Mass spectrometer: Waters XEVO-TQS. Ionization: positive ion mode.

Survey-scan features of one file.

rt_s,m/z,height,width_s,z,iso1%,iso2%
929,268.015,5.3e6,71,-,-,-
929,514.255,5.2e6,19,-,-,-
932,514.063,5.4e6,16,-,-,-
932,178.723,5.2e6,87,-,-,-
932,267.567,5.0e6,58,-,-,-
980,796.083,5.2e6,19,-,-,-
983,810.485,6.2e6,22,-,-,-
983,810.229,5.7e6,22,-,-,-
983,810.677,5.7e6,22,-,-,-
983,796.211,5.6e6,19,-,-,-
983,796.275,5.0e6,22,-,-,-
986,810.421,7.5e6,16,-,-,-
986,337.272,5.9e6,146,-,-,-
986,810.101,5.3e6,22,-,-,-
986,810.293,5.2e6,22,-,-,-
986,278.576,4.9e6,22,-,-,-
986,810.357,4.9e6,25,-,-,-
989,824.183,6.9e6,25,-,-,-
989,824.247,6.9e6,22,-,-,-
989,824.567,6.7e6,22,-,-,-
989,824.375,6.6e6,32,-,-,-
989,824.503,6.2e6,19,-,-,-
989,824.631,5.8e6,25,-,-,-
989,824.439,5.7e6,28,-,-,-
989,824.119,5.1e6,25,-,-,-
989,824.695,5.0e6,25,-,-,-
989,359.099,5.0e6,73,-,-,-
989,358.906,4.9e6,108,-,-,-
993,336.824,7.6e6,54,-,-,-
993,824.311,7.0e6,22,-,-,-
996,337.080,7.2e6,209,-,-,-
996,336.888,6.5e6,278,-,-,-
996,149.023,5.4e6,111,-,-,-
996,824.759,5.3e6,25,-,-,-
996,305.076,5.2e6,180,-,-,-
999,337.144,7.2e6,225,-,-,-
999,338.168,7.2e6,95,-,-,-
999,180.643,5.0e6,123,-,-,-
999,138.782,5.0e6,114,-,-,-
1002,336.952,8.3e6,95,-,-,-
1005,338.040,6.9e6,70,-,-,-
1005,337.976,6.8e6,85,-,-,-
1005,337.016,6.8e6,240,-,-,-
1005,337.848,5.9e6,95,-,-,-
1005,164.833,5.1e6,123,-,-,-
1008,338.232,6.2e6,66,-,-,-
1008,338.104,6.1e6,152,-,-,-
1008,338.488,5.4e6,51,-,-,-
1008,338.360,5.0e6,54,-,-,-
1012,157.600,5.0e6,70,-,-,-
1015,157.984,5.9e6,142,-,-,-
1015,336.696,5.3e6,209,-,-,-
1015,182.756,5.1e6,136,-,-,-
1024,337.208,6.6e6,212,-,-,-
1027,337.912,5.7e6,111,-,-,-
1031,146.527,5.4e6,114,-,-,-
1034,338.296,5.4e6,85,-,-,-
1053,279.344,5.1e6,76,-,-,-
1065,363.899,4.9e6,244,-,-,-
1072,152.992,4.9e6,85,-,-,-
1081,131.933,1.1e7,180,-,-,-
1081,364.091,5.0e6,136,-,-,-
1084,131.741,7.9e6,266,-,-,-
1084,137.310,6.3e6,139,-,-,-
1084,136.542,5.4e6,152,-,-,-
1091,136.414,1.6e7,183,-,-,-
1091,136.926,1.2e7,206,-,-,-
1091,198.566,5.2e6,101,-,-,-
1091,182.884,5.1e6,149,-,-,-
1094,136.222,9.0e7,177,-,-,-
1094,137.054,1.1e7,190,-,-,-
1094,136.606,7.6e6,209,-,-,-
1094,304.948,5.2e6,209,-,-,-
1097,136.350,3.4e7,187,-,-,-
1097,124.892,8.5e6,437,-,-,-
1097,153.952,4.9e6,66,-,-,-
1100,363.963,6.5e6,285,-,-,-
1103,135.710,9.2e7,193,-,-,-
1103,148.959,5.1e6,221,-,-,-
1103,152.096,5.0e6,92,-,-,-
1106,136.094,1.1e8,199,-,-,-
1106,135.518,3.9e7,152,-,-,-
1106,279.280,6.3e6,133,-,-,-
1110,136.030,1.1e8,180,-,-,-
1110,132.189,9.0e6,234,-,-,-
1113,135.902,1.1e8,180,-,-,-
1113,135.838,1.1e8,187,-,-,-
1113,135.966,1.1e8,187,-,-,-
1113,135.646,7.8e7,183,-,-,-
1113,136.734,1.1e7,183,-,-,-
1116,135.774,1.0e8,180,-,-,-
1116,136.286,6.5e7,199,-,-,-
1116,135.582,6.1e7,193,-,-,-
1116,136.670,7.7e6,212,-,-,-
1116,194.981,5.2e6,28,-,-,-
1119,136.158,1.1e8,187,-,-,-
1119,131.997,1.0e7,237,-,-,-
1119,137.246,8.5e6,187,-,-,-
1122,131.869,9.1e6,221,-,-,-
1122,131.677,6.8e6,259,-,-,-
1122,363.835,5.5e6,240,-,-,-
1122,131.613,5.4e6,196,-,-,-
1125,137.118,1.1e7,168,-,-,-
1125,136.862,1.1e7,174,-,-,-
1125,338.040,5.6e6,82,-,-,-
1125,126.172,5.1e6,79,-,-,-
1125,202.022,5.1e6,117,-,-,-
1125,202.150,5.0e6,111,-,-,-
1125,113.947,5.0e6,111,-,-,-
1125,149.023,4.9e6,79,-,-,-
1129,132.061,9.9e6,250,-,-,-
1129,274.992,8.4e6,380,-,-,-
1132,124.700,7.1e6,310,-,-,-
1135,136.990,1.1e7,168,-,-,-
1135,131.805,9.6e6,237,-,-,-
1135,183.204,5.9e6,51,-,-,-
1138,278.960,7.8e6,421,-,-,-
1138,346.233,7.2e6,358,-,-,-
1138,152.032,5.5e6,123,-,-,-
1138,125.916,5.0e6,51,-,-,-
1138,184.932,4.9e6,63,-,-,-
1138,305.204,4.9e6,190,-,-,-
1141,136.798,1.1e7,146,-,-,-
1141,278.832,7.0e6,424,-,-,-
1141,223.785,4.9e6,35,-,-,-
1144,363.771,5.2e6,256,-,-,-
1144,364.155,5.1e6,155,-,-,-
1144,152.992,5.0e6,25,-,-,-
1144,166.882,5.0e6,104,-,-,-
1148,278.576,6.1e6,215,-,-,-
1151,132.317,7.1e6,193,-,-,-
1151,124.636,6.5e6,278,-,-,-
1151,167.010,6.0e6,190,-,-,-
1151,274.544,5.1e6,63,-,-,-
1154,150.175,1.1e7,320,-,-,-
1154,124.828,9.0e6,367,-,-,-
1154,150.303,8.9e6,202,-,-,-
1154,275.248,6.8e6,237,-,-,-
1154,345.529,5.5e6,183,-,-,-
1154,305.011,5.3e6,193,-,-,-
1157,137.182,1.0e7,196,-,-,-
1157,149.663,8.9e6,282,-,-,-
1157,124.956,8.7e6,411,-,-,-
1157,164.833,5.1e6,41,-,-,-
1157,224.169,5.0e6,22,-,-,-
1157,294.770,5.0e6,44,-,-,-
1157,210.087,5.0e6,146,-,-,-
1160,279.024,8.2e6,320,-,-,-
1160,278.704,7.0e6,332,-,-,-
1160,345.593,6.7e6,323,-,-,-
1160,353.914,5.3e6,51,-,-,-
1163,149.727,1.1e7,316,-,-,-
1163,135.454,9.2e6,165,-,-,-
1163,126.108,5.1e6,187,-,-,-
1163,148.831,5.1e6,51,-,-,-
1163,209.895,5.0e6,41,-,-,-
1167,132.125,9.8e6,244,-,-,-
1167,132.253,9.2e6,291,-,-,-
1167,279.280,6.0e6,82,-,-,-
1167,312.628,5.2e6,32,-,-,-
1170,279.088,7.9e6,465,-,-,-
1170,336.760,5.5e6,202,-,-,-
1170,114.011,5.1e6,101,-,-,-
1170,150.367,5.1e6,136,-,-,-
1170,312.756,5.0e6,60,-,-,-
1170,305.140,5.0e6,259,-,-,-
1173,274.672,6.7e6,288,-,-,-
1173,246.956,6.6e6,240,-,-,-
1173,209.959,6.0e6,136,-,-,-
1173,127.004,5.4e6,25,-,-,-
1173,364.091,5.4e6,133,-,-,-
1173,246.764,5.4e6,206,-,-,-
1176,312.564,5.1e6,16,-,-,-
1179,243.179,8.3e6,304,-,-,-
1179,243.244,7.7e6,304,-,-,-
1179,278.768,7.3e6,386,-,-,-
1179,148.703,5.7e6,47,-,-,-
1182,125.084,9.3e6,462,-,-,-
1182,124.764,7.9e6,399,-,-,-
1182,190.885,5.3e6,82,-,-,-
1182,171.042,5.0e6,19,-,-,-
1182,313.141,5.0e6,149,-,-,-
1182,210.087,5.0e6,28,-,-,-
1186,226.217,1.5e7,313,-,-,-
1186,275.120,7.5e6,386,-,-,-
1186,275.184,6.7e6,275,-,-,-
1186,125.276,6.6e6,329,-,-,-
1186,294.962,5.4e6,35,-,-,-
1186,246.828,5.2e6,266,-,-,-
1186,146.271,5.2e6,19,-,-,-
1186,247.084,5.1e6,240,-,-,-
1189,149.791,1.1e7,316,-,-,-
1189,125.020,9.5e6,389,-,-,-
1189,364.027,5.1e6,272,-,-,-
1192,125.212,8.8e6,339,-,-,-
1192,279.152,8.0e6,376,-,-,-
1192,275.056,7.9e6,272,-,-,-
1195,225.513,6.2e6,196,-,-,-
1195,363.707,4.9e6,168,-,-,-
1198,225.577,9.7e6,297,-,-,-
1198,181.668,5.0e6,89,-,-,-
1201,274.736,7.8e6,234,-,-,-
1201,279.216,6.6e6,294,-,-,-
1201,226.985,5.7e6,28,-,-,-
1201,209.895,5.2e6,35,-,-,-
1205,346.169,7.9e6,484,-,-,-
1205,243.308,7.2e6,171,-,-,-
1205,274.800,6.6e6,320,-,-,-
1205,242.667,6.5e6,244,-,-,-
1208,243.051,8.8e6,291,-,-,-
1208,312.436,8.6e6,256,-,-,-
1208,242.987,8.2e6,301,-,-,-
1208,242.923,7.7e6,354,-,-,-
1208,295.090,5.8e6,60,-,-,-
1208,185.188,5.5e6,171,-,-,-
1208,167.138,5.1e6,234,-,-,-
1208,338.232,5.0e6,19,-,-,-
1208,313.845,4.9e6,41,-,-,-
1211,150.239,1.1e7,332,-,-,-
1211,311.540,7.8e6,342,-,-,-
1214,274.928,7.7e6,354,-,-,-
1214,138.782,6.2e6,111,-,-,-
1214,246.892,5.6e6,250,-,-,-
1214,305.011,5.1e6,25,-,-,-
1217,274.608,6.0e6,269,-,-,-
1217,314.037,5.9e6,89,-,-,-
1217,312.756,5.1e6,25,-,-,-
1217,294.898,5.0e6,114,-,-,-
1220,121.820,9.5e6,361,-,-,-
1220,125.148,8.7e6,440,-,-,-
1220,242.859,8.0e6,335,-,-,-
1220,346.297,7.0e6,263,-,-,-
1220,125.852,5.0e6,35,-,-,-
1220,126.044,4.9e6,19,-,-,-
1220,210.151,4.9e6,111,-,-,-
1223,278.896,8.3e6,380,-,-,-
1223,182.308,6.6e6,73,-,-,-
1227,242.603,5.7e6,155,-,-,-
1227,246.700,5.0e6,108,-,-,-
1227,313.269,4.9e6,133,-,-,-
1230,155.232,6.0e6,263,-,-,-
1230,101.913,6.0e6,28,-,-,-
1230,201.702,5.8e6,47,-,-,-
1233,242.795,7.9e6,307,-,-,-
1233,122.332,6.7e6,41,-,-,-
1236,274.864,7.3e6,259,-,-,-
1236,217.000,7.1e6,85,-,-,-
1236,145.311,5.2e6,35,-,-,-
1236,227.113,4.9e6,22,-,-,-
1236,165.601,4.9e6,13,-,-,-
1239,166.242,5.4e6,70,-,-,-
1239,199.718,5.2e6,47,-,-,-
1239,313.205,5.0e6,142,-,-,-
1242,121.756,8.6e6,335,-,-,-
1242,243.115,8.2e6,329,-,-,-
1242,121.692,8.0e6,190,-,-,-
1242,312.949,6.1e6,174,-,-,-
1242,314.165,5.6e6,47,-,-,-
1242,309.812,5.2e6,47,-,-,-
1246,226.345,8.9e6,335,-,-,-
1246,313.077,5.7e6,168,-,-,-
1246,312.884,5.5e6,158,-,-,-
1252,121.884,9.1e6,335,-,-,-
1252,313.013,5.6e6,130,-,-,-
1258,211.943,6.2e6,85,-,-,-
1258,353.914,5.5e6,25,-,-,-
1261,102.233,8.7e6,180,-,-,-
1261,363.899,5.1e6,47,-,-,-
1261,209.895,4.9e6,16,-,-,-
1265,304.243,5.1e6,22,-,-,-
1268,181.347,6.2e6,19,-,-,-
1268,165.601,6.0e6,76,-,-,-
1268,167.010,5.2e6,22,-,-,-
1268,278.576,5.2e6,28,-,-,-
1271,212.135,6.0e6,47,-,-,-
1274,145.695,7.1e6,282,-,-,-
1274,345.657,7.0e6,424,-,-,-
1277,121.628,6.3e6,212,-,-,-
1277,154.592,5.7e6,152,-,-,-
1277,168.034,5.5e6,22,-,-,-
1277,333.495,4.9e6,32,-,-,-
1280,167.970,5.6e6,35,-,-,-
1280,166.818,5.5e6,32,-,-,-
1280,312.500,5.0e6,32,-,-,-
1284,145.887,8.9e6,313,-,-,-
1284,146.015,8.3e6,307,-,-,-
1284,145.823,8.3e6,285,-,-,-
1284,154.784,7.6e6,278,-,-,-
1284,165.281,5.9e6,70,-,-,-
1284,174.819,5.3e6,32,-,-,-
1287,155.168,9.1e6,326,-,-,-
1287,146.079,8.6e6,294,-,-,-
1287,166.242,5.8e6,47,-,-,-
1287,243.308,5.1e6,25,-,-,-
1290,122.268,7.3e6,354,-,-,-
1290,175.075,5.2e6,13,-,-,-
1290,253.037,5.1e6,108,-,-,-
1293,122.140,1.1e7,301,-,-,-
1293,121.948,1.1e7,247,-,-,-
1293,216.744,5.6e6,19,-,-,-
1293,141.150,5.5e6,85,-,-,-
1293,242.603,5.0e6,25,-,-,-
1296,225.513,5.3e6,28,-,-,-
1299,167.906,5.9e6,63,-,-,-
1299,199.590,5.6e6,35,-,-,-
1299,209.959,5.4e6,47,-,-,-
1303,278.640,6.7e6,332,-,-,-
1303,90.264,6.0e6,22,-,-,-
1306,211.751,6.1e6,76,-,-,-
1306,246.956,5.3e6,38,-,-,-
1309,242.731,7.1e6,275,-,-,-
1309,217.128,5.8e6,108,-,-,-
1309,359.931,5.6e6,22,-,-,-
1309,274.608,5.1e6,41,-,-,-
1312,149.599,7.1e6,253,-,-,-
1312,203.174,7.1e6,73,-,-,-
1315,252.653,7.0e6,85,-,-,-
1315,143.071,5.7e6,47,-,-,-
1318,216.744,5.5e6,54,-,-,-
1322,246.828,5.2e6,25,-,-,-
1325,101.913,1.1e7,161,-,-,-
1325,122.204,9.8e6,263,-,-,-
1325,216.936,7.8e6,231,-,-,-
1325,204.070,6.3e6,22,-,-,-
1325,368.828,6.0e6,63,-,-,-
1325,360.315,5.3e6,35,-,-,-
1325,165.537,5.0e6,28,-,-,-
1328,121.628,7.5e6,25,-,-,-
1328,252.525,5.2e6,44,-,-,-
1331,81.751,1.2e7,196,-,-,-
1331,90.584,9.0e6,165,-,-,-
1331,144.031,6.2e6,19,-,-,-
1331,186.724,6.0e6,41,-,-,-
1331,344.825,5.0e6,28,-,-,-
1334,146.143,8.3e6,335,-,-,-
1334,212.071,7.7e6,269,-,-,-
1334,175.139,6.8e6,142,-,-,-
1334,252.333,6.5e6,38,-,-,-
1334,274.672,5.4e6,25,-,-,-
1334,313.013,5.1e6,38,-,-,-
1334,167.842,5.0e6,38,-,-,-
1337,90.456,6.1e6,108,-,-,-
1337,345.593,5.7e6,22,-,-,-
1341,81.495,1.6e7,183,-,-,-
1341,81.111,1.4e7,155,-,-,-
1341,164.513,5.8e6,22,-,-,-
1341,181.604,5.8e6,38,-,-,-
1341,369.020,5.5e6,13,-,-,-
1341,143.967,5.3e6,22,-,-,-
1344,90.648,7.4e6,152,-,-,-
1344,123.548,7.4e6,399,-,-,-
1344,181.668,6.8e6,111,-,-,-
1344,102.297,6.7e6,16,-,-,-
1344,253.165,5.6e6,22,-,-,-
1344,163.873,5.3e6,25,-,-,-
1344,143.199,5.3e6,19,-,-,-
1344,186.660,5.2e6,47,-,-,-
1347,90.200,7.2e6,25,-,-,-
1347,279.024,6.2e6,79,-,-,-
1350,81.559,1.5e7,177,-,-,-
1350,81.367,1.4e7,180,-,-,-
1350,102.041,8.9e6,206,-,-,-
1350,101.849,8.8e6,180,-,-,-
1350,90.392,6.2e6,111,-,-,-
1353,144.095,7.0e6,51,-,-,-
1353,150.303,5.7e6,32,-,-,-
1353,90.776,5.6e6,25,-,-,-
1353,247.020,5.3e6,32,-,-,-
1353,331.639,5.1e6,28,-,-,-
1353,124.700,5.0e6,25,-,-,-
1356,310.196,6.7e6,63,-,-,-
1356,359.931,5.9e6,35,-,-,-
1356,203.750,5.8e6,35,-,-,-
1360,101.977,9.5e6,177,-,-,-
1360,81.815,9.0e6,117,-,-,-
1363,253.037,7.4e6,63,-,-,-
1363,216.872,6.2e6,228,-,-,-
1363,274.864,5.3e6,38,-,-,-
1363,199.462,5.2e6,32,-,-,-
1366,81.623,1.7e7,158,-,-,-
1366,81.239,1.4e7,168,-,-,-
1366,81.431,1.3e7,174,-,-,-
1366,81.046,1.1e7,168,-,-,-
1366,90.264,7.4e6,63,-,-,-
1366,145.631,6.4e6,136,-,-,-
1366,229.034,6.0e6,73,-,-,-
1366,275.056,5.7e6,47,-,-,-
1366,125.212,5.6e6,22,-,-,-
1366,101.593,5.2e6,16,-,-,-
1369,81.687,1.5e7,177,-,-,-
1369,145.759,7.7e6,332,-,-,-
1369,154.656,6.8e6,386,-,-,-
1369,228.906,6.1e6,13,-,-,-
1369,344.889,5.9e6,60,-,-,-
1369,139.294,5.7e6,41,-,-,-
1369,167.714,5.3e6,22,-,-,-
1369,203.622,5.1e6,22,-,-,-
1369,368.636,5.1e6,38,-,-,-
1372,81.303,1.5e7,183,-,-,-
1372,145.951,8.3e6,285,-,-,-
